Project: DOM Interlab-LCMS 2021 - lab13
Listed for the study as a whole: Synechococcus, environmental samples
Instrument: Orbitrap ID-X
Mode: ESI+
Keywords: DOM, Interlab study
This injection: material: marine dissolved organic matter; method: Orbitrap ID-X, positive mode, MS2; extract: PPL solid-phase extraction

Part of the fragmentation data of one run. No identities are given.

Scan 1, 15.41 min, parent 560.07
mz,intensity
560.07,100
173.54,16
173.55,6
283.54,5
89.15,3
301.94,3
99.60,3
534.44,3
550.14,3
111.92,3
305.00,3
129.26,3
103.04,3
76.44,3
104.65,3

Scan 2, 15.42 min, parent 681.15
mz,intensity
664.11,100
551.87,76
495.76,75
607.99,68
665.12,68
609.00,42
496.76,31
439.64,31
173.55,31
552.88,31
681.19,11
335.57,11
297.57,10
146.85,9
310.62,9
173.53,8
681.38,7
556.37,7
252.38,7
333.26,7
148.09,7
353.60,7
132.40,6
333.06,6
358.22,6
135.34,5
81.35,5

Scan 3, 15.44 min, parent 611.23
mz,intensity
311.60,100
566.13,60
282.56,53
310.62,42
173.54,36
567.13,27
312.61,23
327.66,21
281.57,20
309.63,19
299.60,18
283.56,9
89.15,6
328.67,6
355.42,5
356.42,5
239.33,5
156.53,4
79.08,4
109.88,4
490.89,4
251.38,4
82.49,4
141.45,4
79.37,4
126.93,4

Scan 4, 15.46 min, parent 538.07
mz,intensity
282.56,100
299.60,35
281.57,35
538.07,30
283.56,23
300.61,8
173.54,4
310.62,2
254.50,2
327.66,1

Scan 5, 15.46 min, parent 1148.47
mz,intensity
355.42,100
356.42,84
285.29,64
299.36,60
357.42,60
359.38,56
371.47,52
429.51,46
430.52,39
431.51,39
372.47,36
360.39,32
173.54,31
361.38,25
300.36,25
225.27,24
373.47,23
286.29,23
358.42,21
301.36,19
287.29,18
149.19,18
281.33,18
446.56,17
445.56,17
167.22,16
432.52,16
447.56,13

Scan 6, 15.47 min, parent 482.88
mz,intensity
283.46,100
89.15,59
133.22,40
284.46,13
177.29,12
482.88,8
465.84,7
239.39,4
195.32,4
441.74,4
442.74,2
90.15,2
466.84,2
134.22,2
130.22,2
178.29,2
173.54,2
183.36,2
71.16,1
151.25,1
87.13,1
146.85,1
146.84,1

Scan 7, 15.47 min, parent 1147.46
mz,intensity
355.42,100
359.38,54
299.36,53
285.29,44
371.47,41
356.42,40
429.51,35
360.39,23
430.52,22
300.36,17
239.33,16
372.47,15
225.27,15
445.56,14
167.22,11
446.56,11
286.29,11
173.54,10
382.42,10
373.45,9
114.19,8
190.26,8
322.40,7
269.24,7
223.28,7
303.32,7
415.45,5
503.61,4

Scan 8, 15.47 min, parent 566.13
mz,intensity
311.62,100
282.56,87
283.56,85
310.62,72
311.60,39
282.58,34
328.67,32
310.64,32
300.61,29
299.60,27
327.66,25
309.63,23
281.57,21
284.57,10
173.54,10
312.63,9
312.61,9
329.67,4
287.72,2
562.73,2
118.98,2
102.78,2
524.09,2
106.94,2
157.81,2
259.92,2
240.15,2
221.13,2

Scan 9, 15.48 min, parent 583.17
mz,intensity
282.56,100
538.07,88
173.54,62
539.07,56
281.57,43
299.60,43
283.56,23
300.61,9
521.94,6
147.60,6
115.67,6
271.59,6
95.55,5
174.27,5
199.08,5
126.25,5
141.95,5
419.35,5

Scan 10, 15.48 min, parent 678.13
mz,intensity
678.13,100
173.54,34
672.26,7
516.07,7
678.36,7
144.63,7
245.89,6
222.29,6
540.40,6
173.53,6
202.43,6
88.09,6
173.56,6
631.70,6
317.74,6
174.51,6
98.76,5
190.27,5
120.76,5
119.02,5

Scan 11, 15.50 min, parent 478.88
mz,intensity
311.60,100
173.54,24
312.61,19
173.54,5
478.83,5
461.84,4
178.11,3
132.88,3
70.38,3
158.80,3
115.40,3
237.79,3
207.46,3
276.46,3
82.24,2
83.49,2

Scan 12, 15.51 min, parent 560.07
mz,intensity
227.43,100
173.54,64
195.32,25
151.25,19
96.16,18
146.85,18
246.11,18
351.25,17
500.17,17
84.26,17
482.93,16
184.31,16
144.47,16
97.78,16
82.46,16
173.55,16
124.92,16
158.36,15
171.36,15
264.36,15
99.74,15
92.54,15

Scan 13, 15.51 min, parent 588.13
mz,intensity
588.13,100
173.54,11
283.54,8
89.15,2
154.94,1
189.90,1
168.37,1
269.51,1
297.58,1
338.34,1
246.75,1
361.20,1
130.20,1
554.10,1
159.11,1
503.91,1
291.33,1
251.41,1
88.57,1

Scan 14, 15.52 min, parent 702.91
mz,intensity
355.42,100
371.47,58
359.38,56
299.36,55
285.29,41
223.28,40
429.51,39
356.42,33
114.19,32
445.56,22
372.47,21
430.52,20
225.27,19
360.39,19
297.38,14
167.22,14
91.15,13
300.36,12
382.42,11
446.56,11
190.26,9
286.29,8
373.45,8
322.40,8
269.24,5
326.36,5
224.29,5
239.33,5

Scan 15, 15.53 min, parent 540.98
mz,intensity
327.53,100
89.15,84
133.22,82
284.57,32
541.08,28
177.29,27
283.56,20
173.55,18
540.98,18
328.53,18
173.54,16
285.57,12
282.58,10
301.61,8
283.58,7
130.22,7
283.46,6
90.15,6
240.28,4
523.94,4
220.09,4
88.89,3
256.98,3
106.99,3
96.86,3

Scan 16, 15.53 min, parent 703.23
mz,intensity
355.42,100
356.42,98
299.36,66
372.47,63
371.47,60
359.38,57
430.52,53
360.39,47
114.19,46
223.28,43
285.29,43
446.56,35
429.51,35
300.36,30
225.27,22
167.22,20
286.29,19
445.56,18
91.15,17
297.38,17
133.22,15
224.29,14
190.26,14
89.15,12
703.23,12
503.81,11
382.42,10
173.55,10

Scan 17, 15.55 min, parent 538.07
mz,intensity
282.56,100
538.07,49
281.57,38
299.60,38
283.56,22
300.61,9
310.62,1
520.04,1
254.50,1

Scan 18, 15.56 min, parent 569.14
mz,intensity
282.56,100
538.07,66
539.07,48
299.60,38
281.57,34
173.54,28
283.56,27
300.61,11
569.14,6
312.63,3
311.62,3
310.62,3
133.22,3
178.58,3
119.08,3
320.59,3
94.45,3
130.10,3
78.36,3
294.95,3
232.10,3
74.27,3
75.39,2
137.16,2

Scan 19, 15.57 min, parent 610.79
mz,intensity
355.42,100
239.33,44
356.42,29
299.36,28
285.29,27
114.19,23
610.79,22
566.13,18
167.22,12
419.41,11
282.56,10
91.15,9
310.62,9
373.45,8
415.45,8
190.26,8
286.29,7
309.63,7
300.36,6
299.60,5
240.33,5
371.47,4
326.36,4
374.45,4
420.41,4
538.07,4
322.40,3
281.57,3

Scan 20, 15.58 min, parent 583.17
mz,intensity
282.56,100
538.07,86
539.07,53
299.60,46
281.57,41
283.56,20
300.61,9
173.54,3
538.12,3
539.03,3
146.85,3
146.86,2
521.05,2
314.57,2
89.21,2
297.11,2
364.25,2
342.76,2
104.97,1
140.15,1
125.09,1
131.70,1

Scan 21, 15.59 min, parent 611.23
mz,intensity
356.42,100
355.42,72
566.13,41
282.56,32
567.13,29
310.62,28
173.54,24
285.29,22
239.33,21
91.15,20
300.36,16
221.30,15
299.36,13
149.19,13
327.66,13
281.57,12
286.29,12
240.33,10
309.63,10
167.22,9
222.30,9
420.41,8
281.33,7
283.56,7
299.60,7
538.07,7
419.41,7
416.45,7

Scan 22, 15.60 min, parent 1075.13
mz,intensity
282.56,100
538.07,73
173.54,69
539.07,63
299.60,46
281.57,44
283.56,34
173.55,17
300.61,16
282.58,15
355.42,8
582.57,6
286.89,5
734.03,5
462.80,5
733.61,5
662.54,5
172.70,5
205.06,5
153.45,5
148.47,4
150.36,4
152.69,4
161.15,4
114.22,4
119.72,4
125.37,4
111.88,3

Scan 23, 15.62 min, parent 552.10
mz,intensity
295.60,100
282.56,78
313.63,71
296.59,69
552.10,47
552.18,24
296.61,21
283.56,18
314.64,17
297.59,16
310.62,7
268.53,6
146.85,6
173.55,5
90.34,4
507.03,4
378.84,4
238.85,4
369.97,4
247.35,4
297.58,4
220.29,4
302.19,3
153.45,3
146.85,3
348.36,3
309.99,3
388.33,3

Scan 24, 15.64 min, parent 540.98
mz,intensity
327.53,100
284.57,80
133.22,77
541.08,77
283.56,76
89.15,70
282.56,28
285.57,27
282.58,25
301.61,24
173.55,23
328.53,21
283.58,19
300.61,18
540.98,16
177.29,15
281.57,10
130.21,9
523.94,4
434.92,3
245.90,3
488.58,3
492.10,3
291.30,3
156.84,3
105.97,3
74.10,3

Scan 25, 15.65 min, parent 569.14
mz,intensity
282.56,100
538.07,65
539.07,47
299.60,40
281.57,39
283.56,21
300.61,9
173.54,8
569.14,4
146.85,3
330.13,3
139.57,3
401.25,2
173.55,2
146.85,2
434.51,2
129.44,2
107.05,2
441.06,2
323.63,2
169.23,2
161.75,2
121.44,2
212.84,2
212.55,2
133.22,2
87.94,2
76.64,2

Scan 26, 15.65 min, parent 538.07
mz,intensity
283.56,100
284.57,61
282.56,49
282.58,32
300.61,30
327.53,26
301.61,20
281.57,17
283.58,16
133.22,15
299.60,15
89.15,13
173.54,12
285.57,4
177.29,4
302.62,2
523.94,2
522.05,2

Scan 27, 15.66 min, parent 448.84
mz,intensity
213.40,100
185.34,74
173.54,46
199.37,31
186.34,7
214.40,7
217.05,6
232.18,5
88.93,5
185.62,5
264.35,5
110.28,5
66.89,5
263.64,5
85.53,5
312.22,5
77.49,4

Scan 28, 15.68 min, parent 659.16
mz,intensity
133.22,100
459.73,100
89.15,96
659.16,68
173.54,28
177.29,27
460.74,19
130.22,15
173.55,11
87.13,9
90.15,8
283.46,7
256.03,7
202.70,7
83.00,7
230.90,7
278.08,7
92.47,6
247.02,6
400.85,6
170.84,6
84.62,6
139.70,6
86.83,6
169.95,6

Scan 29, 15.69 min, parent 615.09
mz,intensity
89.15,100
133.22,88
415.67,87
177.29,36
615.09,36
173.54,21
416.67,18
221.36,7
134.22,5
87.13,5
435.14,4
90.93,4
93.49,4
613.47,4
213.35,4
158.21,4
534.29,4
494.13,4
87.97,4
529.93,4
280.02,4
79.51,3

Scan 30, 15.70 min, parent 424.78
mz,intensity
239.39,100
89.15,71
133.22,57
343.47,17
195.32,16
177.29,10
407.74,8
240.39,7
151.25,6
424.62,6
134.22,3
173.55,3
146.86,3
85.19,3
90.15,3
130.22,3
146.85,2
71.16,2
209.23,2
147.60,2
300.05,2
321.99,2
129.08,2

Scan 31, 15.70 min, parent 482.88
mz,intensity
89.15,100
283.46,87
284.46,69
133.22,65
173.54,57
177.29,19
90.15,15
467.82,12
134.22,11
101.16,10
466.84,8
178.29,8
327.53,8
442.74,7
130.22,7
239.39,7
443.75,7
285.46,6
195.32,6
251.32,6
314.69,5
130.12,5
279.90,5
335.11,5
307.19,4
288.92,4
107.93,4

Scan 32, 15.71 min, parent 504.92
mz,intensity
257.43,100
258.43,18
287.47,17
199.37,6
173.54,5
146.84,5
231.39,5
146.85,5
384.87,5
135.25,5
227.43,4
130.59,4
142.45,4
89.15,4
128.03,4
154.42,4
79.38,4
70.92,4
110.64,4
108.82,4
203.10,3
202.58,3
79.96,3

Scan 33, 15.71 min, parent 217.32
mz,intensity
217.32,100
173.54,12
213.26,6
146.47,5
59.70,5
115.02,5
80.19,5
116.29,5
171.87,5
57.49,5
57.51,5
103.13,5
67.42,4
89.54,4

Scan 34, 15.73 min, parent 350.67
mz,intensity
151.25,100
89.15,56
173.54,22
133.22,14
71.16,9
212.37,6
101.16,6
168.09,6
111.65,6
69.14,6
133.17,6
207.23,6
68.76,5
70.30,5
68.41,5

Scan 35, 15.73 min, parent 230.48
mz,intensity
230.48,100
58.12,63
122.09,11
62.12,11
57.13,10
146.85,9
107.01,8
81.33,7
144.12,7
80.17,7
98.05,6
173.54,6
175.31,6
86.91,6
129.03,6
103.88,6
143.84,6
70.96,6
53.42,6
146.85,6
158.17,5
68.66,5
108.14,5
79.19,5
111.05,5
86.89,5
59.96,5
93.58,5

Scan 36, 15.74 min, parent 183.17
mz,intensity
119.09,100
142.12,81
59.99,33
101.06,31
114.08,22
173.54,8
57.00,7
129.09,5
119.71,4
182.84,4
137.68,4
155.14,4
120.71,4
67.20,4
151.62,4
142.15,4
117.60,3
123.82,3
129.62,3
172.23,3
82.78,3
86.65,3
114.78,3
133.37,3
130.78,3
77.93,3
133.91,3
65.32,3

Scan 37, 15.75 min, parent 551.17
mz,intensity
551.18,100
295.60,50
282.56,43
296.59,38
313.63,38
173.54,5
310.62,5
311.60,5
281.57,4
268.53,4
146.85,3
241.55,3
299.60,3
309.63,3
146.85,3
382.87,3
139.59,3
98.61,2
181.20,2
154.20,2
295.78,2
357.29,2
134.23,2
158.73,2
242.88,2

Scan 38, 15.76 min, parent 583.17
mz,intensity
282.56,100
538.07,91
539.07,57
299.60,49
281.57,44
283.56,21
300.61,10
173.54,6
537.05,2
538.02,2
173.55,2
539.12,1
134.18,1

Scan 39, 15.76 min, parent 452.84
mz,intensity
239.39,100
89.15,49
133.22,43
240.39,10
177.29,8
151.25,5
435.80,5
195.32,5
197.39,4
371.53,3
163.30,3
130.22,3
317.51,3
90.15,2
71.16,2
146.85,2
107.18,2
217.32,2
130.12,1
452.84,1
355.99,1
104.14,1

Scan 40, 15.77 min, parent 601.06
mz,intensity
561.08,100
311.60,37
562.08,27
283.54,21
89.15,21
133.22,19
173.55,12
416.67,10
560.07,8
173.54,7
415.67,6
485.17,6
181.17,5
247.22,5
177.29,4
245.14,4
78.95,4
176.46,4
135.18,4
333.74,4
407.22,4
366.94,4
144.91,4
100.00,4
180.49,4
79.23,4
83.58,4
211.36,4

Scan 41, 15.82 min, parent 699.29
mz,intensity
335.57,100
353.60,51
173.55,30
336.58,24
105.11,18
354.61,16
109.17,15
123.20,12
137.23,11
699.36,7
95.14,6
95.18,6
85.19,6
193.30,6
261.48,6
173.54,5
179.27,5
133.23,4
429.73,4
93.13,4
450.76,4
285.80,4
425.75,3
630.41,3
126.17,3
147.10,3
509.88,3
100.09,3

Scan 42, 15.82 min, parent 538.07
mz,intensity
282.56,100
299.60,38
281.57,35
538.07,23
283.56,20
300.61,10

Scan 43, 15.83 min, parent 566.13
mz,intensity
310.62,100
282.56,97
566.13,69
309.63,35
281.57,35
299.60,31
327.66,28
311.62,21
283.56,20
300.61,7
328.67,7
173.54,7
548.10,2

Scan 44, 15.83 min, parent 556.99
mz,intensity
371.60,100
89.15,88
133.22,79
556.99,32
177.29,23
372.60,21
173.54,13
539.95,10
130.22,7
327.53,5
239.39,5
85.19,4
378.65,4
227.43,4
134.22,4
87.13,4
120.12,4
217.05,4
217.14,4
471.70,4
546.80,4
443.44,4
538.36,3
202.93,3
81.82,3
161.94,3
91.23,3
162.66,3

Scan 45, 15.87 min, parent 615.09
mz,intensity
89.15,100
133.22,86
415.67,80
615.09,36
173.54,29
177.29,27
416.67,19
130.22,10
90.15,7
598.05,7
87.13,7
134.22,4
79.12,4
343.98,4
349.04,4
152.71,4
98.46,4
265.45,4
142.87,4
324.10,4
303.42,3
96.99,3
82.01,3
193.83,3
88.73,3
77.71,3

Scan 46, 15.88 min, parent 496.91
mz,intensity
283.46,100
89.15,59
133.22,49
173.54,21
284.46,20
177.29,13
173.55,10
496.91,5
479.87,5
195.32,3
197.38,3
134.22,3
239.39,2
214.92,2
130.22,2
495.15,2
480.87,2
195.08,2
246.89,2
321.91,2
96.67,2
172.89,2
178.29,2

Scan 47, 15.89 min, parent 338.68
mz,intensity
338.68,100
97.20,36
321.63,34
83.17,32
69.14,30
303.61,24
173.54,22
95.18,20
81.15,16
135.25,14
109.21,13
114.20,12
100.17,11
71.16,11
121.22,10
111.19,10
85.19,9
98.11,5
74.98,4

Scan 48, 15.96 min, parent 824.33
mz,intensity
824.33,100
712.09,31
713.10,22
599.86,15
487.62,10
600.86,8
173.54,7
146.85,6
548.17,5
610.42,5
308.37,5
356.64,5
640.70,5
203.61,5
539.20,5
432.09,5
601.02,5
580.36,5
173.34,4
227.87,4
158.80,4
146.86,4
246.11,4
126.64,4
122.68,3
114.86,3
114.24,3
118.02,3

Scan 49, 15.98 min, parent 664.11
mz,intensity
495.76,100
551.88,69
664.12,52
607.99,50
439.64,42
496.76,33
609.00,28
552.88,28
383.52,20
173.54,19
266.23,13
440.64,8
663.99,8
182.52,6
547.81,6
155.34,6
127.66,6
178.97,6
170.10,6
81.69,6
89.15,6
245.68,6
156.43,6
170.48,6
352.79,5
269.87,5
81.15,5
109.11,5

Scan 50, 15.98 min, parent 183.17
mz,intensity
119.09,100
142.12,79
101.06,33
59.99,28
114.08,24
173.55,18
173.54,9
183.37,6
155.14,5
113.10,4
57.34,4
101.21,4
78.86,4
65.74,4
52.01,3
65.53,3
131.64,3
182.90,3
159.35,3
87.70,3
63.97,3

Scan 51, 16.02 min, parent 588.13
mz,intensity
173.54,100
283.54,57
297.57,19
217.14,17
109.21,17
347.53,16
581.72,15
101.49,15
224.38,15
116.28,15
529.63,15
173.55,15
104.78,14
121.27,14
304.37,14
181.37,14
403.84,14
140.81,13
112.34,13
199.68,13
83.81,13
376.71,13
179.87,13
